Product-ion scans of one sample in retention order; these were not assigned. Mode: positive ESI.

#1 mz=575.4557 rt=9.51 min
strong (>30%): 283.2596 575.4622
medium (5-30%): 133.0888 151.1535 261.1461 291.2056 319.1807 319.2260 337.0570 337.1030 338.1080 366.1334 390.3294 573.4398

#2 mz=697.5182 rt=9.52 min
strong (>30%): 697.5140
medium (5-30%): 109.0931 117.0912 122.1067 163.1599 257.2110 257.2471 277.2252 282.2802 292.1642 309.2781 317.0430 526.4028 680.4688

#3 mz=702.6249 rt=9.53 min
strong (>30%): 309.2781 310.2821 702.6268
medium (5-30%): 283.2534 310.2429 417.2322
weak (<5%): 133.0913 149.0777 184.0628 256.2461 419.2092 423.3307 699.4986 700.5429

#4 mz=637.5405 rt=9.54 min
strong (>30%): 637.5365
weak (<5%): 169.1195 175.1335 280.2405 284.2593 325.2027 337.1125 338.1136 600.4399 600.4837 634.5583 634.5984 635.4424 635.5175

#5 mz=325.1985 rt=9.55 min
strong (>30%): 325.1959
medium (5-30%): 163.0737 231.0621 256.2570 268.1373 279.8960 323.1344

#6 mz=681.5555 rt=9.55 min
strong (>30%): 337.1088 365.1345 366.1358
medium (5-30%): 201.1684 243.1017 284.2707 309.2831 338.0977 361.2354 367.1340 401.2327 678.5367 679.5360 679.6105

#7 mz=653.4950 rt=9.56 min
strong (>30%): 337.1031 653.4970
medium (5-30%): 338.1080
weak (<5%): 109.1049 327.3163 333.1133 337.0523 337.9497 339.1089 395.3293 418.4675 425.3055 650.4856 650.5661

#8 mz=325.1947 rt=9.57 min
strong (>30%): 325.1958
medium (5-30%): 124.1152 205.1260
weak (<5%): 181.9715

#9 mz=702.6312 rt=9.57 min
strong (>30%): 309.2762
medium (5-30%): 113.1264 117.0888 247.2456 310.0085 310.2553 310.2846 365.1223 373.2048 407.3307 419.2390 685.5562 699.5031 702.6284

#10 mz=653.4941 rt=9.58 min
strong (>30%): 337.1071 653.4901
medium (5-30%): 227.1355 337.0480 338.1024
weak (<5%): 149.0317 165.0056 189.1060 233.1414 246.1124 309.2615 339.0941 651.4882 651.5463

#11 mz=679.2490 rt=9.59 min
strong (>30%): 283.2627 337.1064 365.1349
medium (5-30%): 284.2656 338.1046 366.1411 676.5710 676.6166 677.5231 677.5830
weak (<5%): 177.0438 233.0899 243.0989 365.0449

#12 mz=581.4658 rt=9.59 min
strong (>30%): 97.1038 109.1060 114.0765 152.0754 183.1379 189.1122 243.2048 245.2337 250.2306 310.2728 327.3275 411.2869 411.3752 579.4805

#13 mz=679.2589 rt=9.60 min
strong (>30%): 337.1046 365.1328
medium (5-30%): 283.2622 338.1110 365.0534 366.1337 676.6108 677.4698 677.6171
weak (<5%): 211.0929 367.1550 675.3962 675.4926 677.5815

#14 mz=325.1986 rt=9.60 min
strong (>30%): 325.2009
medium (5-30%): 261.9007 269.1136 280.9091 309.1999

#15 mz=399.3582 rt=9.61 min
strong (>30%): 381.3594 399.3596
medium (5-30%): 86.0899 95.0831 163.1185 163.1427 175.1052 177.0997 188.0948 227.0295 289.2959 303.2787 337.1068 369.1760

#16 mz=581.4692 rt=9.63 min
strong (>30%): 581.4627
medium (5-30%): 151.1419 177.1595 255.2213 257.2534 262.2600 396.2811 411.3221 411.3572 562.5223 564.5306 578.5256 579.4698 579.5171

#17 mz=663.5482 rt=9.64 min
strong (>30%): 663.5499
weak (<5%): 93.0655 227.1909 245.2220 269.2552 279.2422 296.2641 310.2720 324.9966 338.1072 345.0461 365.0610 602.5175 661.5023

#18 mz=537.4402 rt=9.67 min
strong (>30%): 537.4431
medium (5-30%): 208.8765 243.1582 309.2026 311.2989 397.7881 422.8058 489.8146 497.0113 501.4783 522.4515 535.4686 535.4946
weak (<5%): 381.8257

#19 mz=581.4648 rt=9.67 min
strong (>30%): 581.4675
medium (5-30%): 169.1555 227.1950 251.1516 253.1831 262.2174 262.2627 266.2414 301.2730 367.2693 411.3580 412.3395 544.3634 579.4925

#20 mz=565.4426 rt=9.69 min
strong (>30%): 565.4418
medium (5-30%): 310.3110 337.0957
weak (<5%): 165.1072 183.1173 183.1432 195.1429 320.2537 328.3481 367.2071 383.2881 395.0662 411.3612 562.5176

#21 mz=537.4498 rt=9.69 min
strong (>30%): 537.4447
medium (5-30%): 229.2113 262.2575 282.2756 363.7906 535.4529
weak (<5%): 167.0257 299.2979 318.7445 336.8127 350.2983 426.7859 514.9890 535.3743

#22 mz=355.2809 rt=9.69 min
strong (>30%): 95.0864 223.0221 268.0232 285.0176 353.3169

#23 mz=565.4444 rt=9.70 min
strong (>30%): 565.4382
medium (5-30%): 262.2348 310.3009 325.2029
weak (<5%): 149.1333 209.1103 282.2721 284.2903 285.1712 287.1005 299.3091 323.1811 328.3234 365.1039

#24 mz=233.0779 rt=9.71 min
strong (>30%): 233.0758
medium (5-30%): 190.9094

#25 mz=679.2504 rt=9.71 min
strong (>30%): 337.1080 365.1341 366.1313
medium (5-30%): 124.0914 178.0985 267.1507 283.2606 297.1596 337.0491 365.0487 367.1478 379.2386 676.5575 677.3311

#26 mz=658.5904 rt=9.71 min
strong (>30%): 309.2783 658.5896
medium (5-30%): 251.1171 283.1536 283.2580 289.1541 297.2908 309.2438 310.2686 340.0915 389.1989 459.3650 641.5757 655.5437

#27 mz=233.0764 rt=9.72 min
strong (>30%): 233.0777
weak (<5%): 214.6457

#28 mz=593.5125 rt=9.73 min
strong (>30%): 254.1989 277.0625 284.2804 285.2856 295.1908 362.4052 392.0411 423.0917 452.1710 488.2924 525.2971 573.5153 591.4452 591.5036

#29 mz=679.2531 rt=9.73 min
strong (>30%): 283.2557 337.1052 365.0825 365.1371
medium (5-30%): 338.1080 364.9941 366.0616 366.1346 367.1295 441.3495 676.5558 676.6184 677.4921 677.5934

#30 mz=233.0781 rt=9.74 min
strong (>30%): 190.9032 231.1415

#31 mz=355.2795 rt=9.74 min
strong (>30%): 189.1641 222.0487 239.1026 240.0202 285.0214 338.3255

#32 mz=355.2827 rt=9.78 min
strong (>30%): 355.2858
medium (5-30%): 321.3872
weak (<5%): 195.2733 198.3010

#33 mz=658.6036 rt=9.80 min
strong (>30%): 309.2813 310.2853 658.5959
medium (5-30%): 266.2706 282.2713 295.1244 300.2935 361.2001 365.1273 403.2487 588.3978 638.6165 656.5023 656.5991

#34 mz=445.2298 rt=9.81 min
strong (>30%): 109.0678 259.0182 344.1187 443.3289
medium (5-30%): 261.0995 277.0204 315.1046 316.1020 337.0870 359.0112 389.1631 439.2757

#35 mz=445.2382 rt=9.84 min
strong (>30%): 389.1649 443.3026 445.2319
medium (5-30%): 176.0572 179.0750 203.1827 303.1524 315.0713 316.9994 333.0602 333.1206 334.3591 343.1632
weak (<5%): 443.6887

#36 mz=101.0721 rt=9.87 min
strong (>30%): 101.0731
medium (5-30%): 100.9490 101.0506

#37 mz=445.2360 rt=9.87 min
strong (>30%): 445.2385
medium (5-30%): 186.9182 259.0261 261.0393 275.0531 316.2697 333.1079 337.0956 343.1641 355.1968 389.1565 403.3643 443.1800 443.3085

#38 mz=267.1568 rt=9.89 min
strong (>30%): 267.1554
medium (5-30%): 209.0525 227.9852 231.0939 249.1335 261.0081
weak (<5%): 202.9715 227.0986

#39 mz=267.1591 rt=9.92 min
strong (>30%): 267.1562
medium (5-30%): 267.0338
weak (<5%): 267.4597

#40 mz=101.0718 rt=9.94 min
strong (>30%): 101.0705
medium (5-30%): 100.9234 101.0395
weak (<5%): 100.0583

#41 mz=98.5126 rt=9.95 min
strong (>30%): 98.5113
medium (5-30%): 74.9408 87.0043

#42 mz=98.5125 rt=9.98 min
strong (>30%): 87.0072 90.9412 97.0104

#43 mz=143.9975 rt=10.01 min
strong (>30%): 74.9374 84.9584 121.9676 122.0167 133.9764
medium (5-30%): 98.9887 103.9266 104.0048 110.9580 117.9712 118.9394 119.9265 141.9435 144.0015

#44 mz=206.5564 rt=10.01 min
strong (>30%): 105.0320 204.0494
medium (5-30%): 84.9582 110.9574 124.0844 142.9808 143.9634 143.9887 150.9908 161.9930 165.1064 166.0358 167.0109 197.0122

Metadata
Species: Homo sapiens
MS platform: maXis
Study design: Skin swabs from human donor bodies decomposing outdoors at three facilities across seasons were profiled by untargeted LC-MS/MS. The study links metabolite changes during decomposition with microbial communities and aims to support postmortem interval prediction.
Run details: material: skin swab; clinical group: deceased; treatment: decomposition of donor body outdoors; extract: 80% methanol; method: reverse phase C18, positive ESI, maXis II
Study: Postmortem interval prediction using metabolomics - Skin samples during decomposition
